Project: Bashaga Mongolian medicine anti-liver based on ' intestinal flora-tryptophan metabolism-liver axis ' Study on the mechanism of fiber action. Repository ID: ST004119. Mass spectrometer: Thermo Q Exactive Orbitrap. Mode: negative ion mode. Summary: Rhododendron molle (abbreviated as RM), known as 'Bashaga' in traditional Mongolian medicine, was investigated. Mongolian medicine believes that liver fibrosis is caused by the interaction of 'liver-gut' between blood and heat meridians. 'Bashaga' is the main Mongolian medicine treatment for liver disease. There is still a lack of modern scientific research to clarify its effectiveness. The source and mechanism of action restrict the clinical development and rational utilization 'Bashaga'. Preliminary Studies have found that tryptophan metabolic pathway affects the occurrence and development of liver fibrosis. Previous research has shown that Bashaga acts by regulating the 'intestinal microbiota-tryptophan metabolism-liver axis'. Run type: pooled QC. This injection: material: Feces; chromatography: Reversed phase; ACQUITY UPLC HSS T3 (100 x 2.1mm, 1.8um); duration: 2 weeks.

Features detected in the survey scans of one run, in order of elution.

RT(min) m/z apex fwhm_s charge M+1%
3.52 406.2082 2.6e5 15 - -
3.52 541.3384 2.5e5 30 - -
3.52 451.2007 2.5e5 28 - -
3.52 253.1444 2.5e5 19 - -
3.52 379.1429 2.2e5 27 - -
3.52 439.2695 2.1e5 19 - -
3.52 329.1970 2.0e5 49 - -
3.52 321.1375 1.8e5 13 - -
3.52 503.2323 1.8e5 26 - -
3.52 553.3028 1.8e5 23 - -
3.52 511.2911 1.7e5 23 - -
3.52 601.3054 1.6e5 17 - -
3.52 617.2996 1.6e5 28 - -
3.52 423.2028 1.6e5 11 - -
3.52 435.2388 1.6e5 24 - -
3.52 493.2807 1.6e5 23 - -
3.52 455.1746 1.6e5 30 - -
3.52 377.1623 1.6e5 17 - -
3.52 397.2232 1.4e5 39 - -
3.52 603.3205 1.4e5 17 - -
3.52 569.3330 1.3e5 26 - -
3.52 377.1983 1.3e5 47 - -
3.52 353.1603 1.3e5 38 - -
3.52 417.2495 1.3e5 26 - -
3.52 559.2573 1.3e5 32 - -
3.52 371.1714 1.2e5 25 - -
3.52 382.2320 1.2e5 9 - -
3.52 585.3095 1.2e5 32 - -
3.52 427.1427 1.1e5 34 - -
3.52 415.1972 1.1e5 23 - -
3.52 415.2339 1.1e5 35 - -
3.52 373.1310 1.1e5 17 - -
3.56 287.1289 4.8e5 11 - -
3.56 408.2240 2.7e5 13 - -
3.59 319.1664 5.1e5 6 - -
3.59 345.1346 4.8e5 15 - -
3.59 419.1353 4.6e5 17 - -
3.59 514.2836 2.9e5 11 - -
3.59 601.2290 2.6e5 13 - -
3.59 507.2964 2.1e5 28 - -
3.59 438.2708 1.9e5 30 - -
3.59 445.2261 1.9e5 13 - -
3.59 526.3085 1.3e5 22 - -
3.59 355.2491 1.2e5 9 - -
3.59 413.2179 9.8e4 30 - -
3.59 375.2388 8.4e4 11 - -
3.63 409.2232 4.1e5 23 - -
3.63 479.3014 4.0e5 32 - -
3.63 503.3014 3.1e5 11 - -
3.63 325.2021 2.5e5 28 - -
3.63 395.2086 2.4e5 11 - -
3.63 482.2607 2.3e5 19 - -
3.63 445.3283 2.2e5 9 - -
3.63 483.2372 2.2e5 9 - -
3.63 537.3075 2.1e5 28 - -
3.63 423.2960 1.7e5 9 - -
3.63 257.1758 1.6e5 11 - -
3.63 615.2459 1.4e5 11 - -
3.63 555.3535 1.3e5 28 - -
3.63 407.2075 1.3e5 30 - -
3.63 259.1815 1.2e5 19 - -
3.63 387.2032 1.1e5 11 - -
3.63 331.2127 8.9e4 17 - -
3.63 331.1554 8.1e4 20 - -
3.67 355.1222 5.1e5 6 - -
3.67 513.3433 5.0e5 26 1 31
3.67 375.2753 4.5e5 24 1 25
3.67 485.2213 4.2e5 17 - -
3.67 391.2705 4.1e5 30 - -
3.67 515.3128 3.4e5 9 - -
3.67 509.3120 3.2e5 34 - -
3.67 523.3274 3.1e5 32 1 28
3.67 537.3431 3.0e5 15 1 31
3.67 343.1197 2.5e5 19 - -
3.67 581.1663 2.4e5 9 - -
3.67 521.3118 1.9e5 26 - -
3.67 457.1902 1.8e5 13 - -
3.67 605.2986 1.8e5 11 - -
3.67 309.1346 1.6e5 17 - -
3.67 368.2159 1.5e5 26 - -
3.67 549.3072 1.4e5 17 - -
3.67 452.2736 1.4e5 35 - -
3.67 463.2907 1.4e5 13 - -
3.67 541.2465 1.2e5 19 - -
3.67 277.1082 1.2e5 13 - -
3.67 371.2072 1.2e5 28 - -
3.67 519.2960 1.1e5 9 - -
3.67 337.2022 1.1e5 24 - -
3.67 545.2789 1.0e5 13 - -
3.67 273.0772 9.2e4 13 - -
3.67 323.1247 8.3e4 15 - -
3.67 467.2109 7.7e4 26 - -
3.67 122.0235 5.5e4 41 - -
3.70 227.0921 4.6e5 9 - -
3.70 267.1603 3.8e5 21 - -
3.70 430.2268 3.7e5 17 - -
3.70 377.1244 3.5e5 9 - -
3.70 633.2930 3.3e5 13 1 41
3.70 363.2386 2.9e5 11 - -
3.70 429.2515 2.5e5 6 - -
3.70 344.1504 2.2e5 11 - -
3.70 505.3176 1.7e5 32 - -
3.70 407.3012 1.5e5 13 - -
3.70 459.2058 1.0e5 9 - -
3.70 521.3322 9.7e4 11 - -
3.70 325.1657 8.4e4 28 - -
3.70 451.2346 7.1e4 30 - -
3.77 673.2911 4.1e5 9 - -
3.77 223.0946 3.3e5 9 - -
3.77 283.0612 3.3e5 6 - -
3.77 353.2334 3.2e5 24 - -
3.77 139.1117 3.2e5 9 - -
3.77 255.1601 2.9e5 22 - -
3.77 316.1349 2.5e5 15 - -
3.77 411.2056 2.0e5 9 - -
3.77 183.1019 1.2e5 11 - -
3.77 419.3129 1.1e5 15 - -
3.77 309.1707 9.2e4 22 - -
3.77 199.1333 9.1e4 11 - -
3.77 461.2760 8.2e4 17 - -
3.77 847.3553 7.8e4 17 - -
3.77 445.2010 7.1e4 13 - -
3.81 132.8667 4.9e5 37 - -
3.81 257.0819 4.6e5 9 - -
3.81 465.3220 4.1e5 22 - -
3.81 269.1759 3.7e5 11 - -
3.81 607.3140 3.6e5 9 - -
3.81 463.3067 3.6e5 15 - -
3.81 401.2543 3.4e5 9 - -
3.81 877.3664 3.3e5 11 - -
3.81 413.2570 3.0e5 11 - -
3.81 585.2352 2.5e5 11 - -
3.81 295.1550 2.4e5 11 - -
3.81 551.2684 2.0e5 7 - -
3.81 940.3615 1.6e5 15 - -
3.81 191.8543 1.4e5 26 - -
3.81 583.2944 1.4e5 26 - -
3.81 407.2438 1.4e5 13 - -
3.81 112.9843 1.3e5 37 - -
3.81 480.2452 9.8e4 9 - -
3.81 393.2648 9.8e4 15 - -
3.81 391.2127 9.0e4 19 - -
3.81 519.3164 6.4e4 22 - -
3.81 479.2650 5.8e4 15 - -
3.81 146.0237 5.1e4 22 - -
3.85 475.3064 2.7e5 11 - -
3.85 239.0922 1.7e5 15 - -
3.85 643.2397 1.1e5 17 - -
3.88 106.0397 2.9e5 7 - -
3.88 569.3147 2.0e5 13 - -
3.88 399.1846 1.5e5 13 - -
3.92 496.2736 5.1e5 11 1 38
3.92 486.2711 4.1e5 6 1 28
3.92 451.2701 3.8e5 28 - -
3.92 611.3445 3.4e5 13 1 50
3.92 393.2284 3.0e5 22 1 25
3.92 213.1126 2.6e5 13 - -
3.92 491.2630 2.5e5 9 - -
3.92 449.2543 2.5e5 17 - -
3.92 466.2660 2.1e5 9 - -
3.92 406.2680 1.9e5 30 - -
3.92 613.2283 1.8e5 9 - -
3.92 379.2490 1.8e5 26 - -
3.92 401.2331 1.5e5 13 - -
3.92 421.2261 1.1e5 11 - -
3.92 149.9935 1.1e5 24 - -
3.92 487.2367 9.2e4 22 - -
3.92 360.1451 9.2e4 9 - -
3.92 399.1475 8.6e4 13 - -
3.92 533.3120 8.5e4 43 - -
3.92 345.1708 8.1e4 9 - -
3.92 499.2002 8.0e4 13 - -
3.92 401.2000 6.5e4 17 - -
3.92 507.3326 6.2e4 17 - -
3.92 511.2729 6.1e4 17 - -
3.92 425.2547 6.0e4 13 - -
3.95 535.3277 4.8e5 11 1 45
3.95 224.8264 4.1e5 11 - -
3.95 222.8294 4.1e5 11 - -
3.95 299.1863 3.9e5 11 - -
3.95 419.2438 3.7e5 28 1 30
3.95 371.2439 3.3e5 37 - -
3.95 347.1512 3.1e5 13 - -
3.95 433.2593 3.0e5 13 1 39
3.95 555.2992 2.9e5 9 1 31
3.95 467.2316 2.9e5 9 - -
3.95 477.2856 2.8e5 28 1 32
3.95 461.2910 2.7e5 11 1 23
3.95 491.3018 2.5e5 24 1 40
3.95 403.2491 2.5e5 19 1 30
3.95 134.8639 2.4e5 41 - -
3.95 551.3589 2.4e5 9 - -
3.95 429.1941 2.3e5 9 - -
3.95 583.2187 2.3e5 9 - -
3.95 435.2749 2.2e5 9 - -
3.95 413.1636 2.2e5 17 - -
3.95 475.2687 2.2e5 20 - -
3.95 359.2803 2.1e5 9 - -
3.95 273.0767 2.1e5 9 - -
3.95 164.8351 2.0e5 28 - -
